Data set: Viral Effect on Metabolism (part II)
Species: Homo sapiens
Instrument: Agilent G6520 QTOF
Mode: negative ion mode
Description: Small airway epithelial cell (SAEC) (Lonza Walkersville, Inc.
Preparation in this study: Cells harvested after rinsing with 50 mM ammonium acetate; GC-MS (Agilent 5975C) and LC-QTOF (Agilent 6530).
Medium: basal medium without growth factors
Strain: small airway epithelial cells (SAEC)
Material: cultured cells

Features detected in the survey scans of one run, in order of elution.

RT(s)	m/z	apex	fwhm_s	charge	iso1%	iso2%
1618	492.314	2.1e3	10	-	-	-
1618	441.278	1.9e3	6	-	-	-
1618	627.368	1.8e3	9	-	-	-
1618	633.384	1.7e3	30	-	-	-
1619	418.256	3.8e3	154	-	-	-
1619	477.322	3.4e3	43	-	-	-
1619	563.355	3.2e3	43	-	-	-
1619	406.251	2.9e3	67	-	-	-
1619	495.287	2.7e3	42	-	-	-
1619	263.110	2.6e3	12	-	-	-
1619	383.125	2.5e3	12	-	-	-
1619	775.461	2.4e3	20	1	53	-
1619	699.420	2.2e3	28	1	57	-
1619	566.319	2.2e3	41	-	-	-
1619	590.345	1.9e3	70	-	-	-
1619	509.297	1.9e3	14	-	-	-
1619	375.190	1.8e3	8	-	-	-
1620	419.282	3.4e3	4	-	-	-
1620	303.224	3.2e3	35	-	-	-
1620	235.111	2.9e3	10	-	-	-
1620	429.270	2.3e3	23	-	-	-
1620	464.299	2.3e3	35	-	-	-
1620	471.282	2.2e3	30	-	-	-
1620	623.366	2.1e3	80	-	-	-
1620	865.533	2.0e3	13	1	67	-
1620	601.358	1.9e3	18	-	-	-
1620	305.268	1.8e3	41	-	-	-
1621	309.178	5.3e3	13	-	-	-
1621	488.967	3.3e3	19	-	-	-
1621	353.202	2.8e3	16	-	-	-
1621	891.548	2.1e3	13	1	62	73
1621	661.365	1.9e3	25	-	-	-
1621	306.156	1.9e3	34	-	-	-
1621	747.457	1.8e3	20	-	-	-
1622	569.221	5.5e3	13	1	38	-
1622	305.152	3.5e3	18	-	-	-
1622	505.257	3.2e3	5	-	-	-
1622	732.432	2.6e3	18	-	-	-
1622	576.286	2.4e3	22	-	-	-
1622	517.294	2.0e3	21	-	-	-
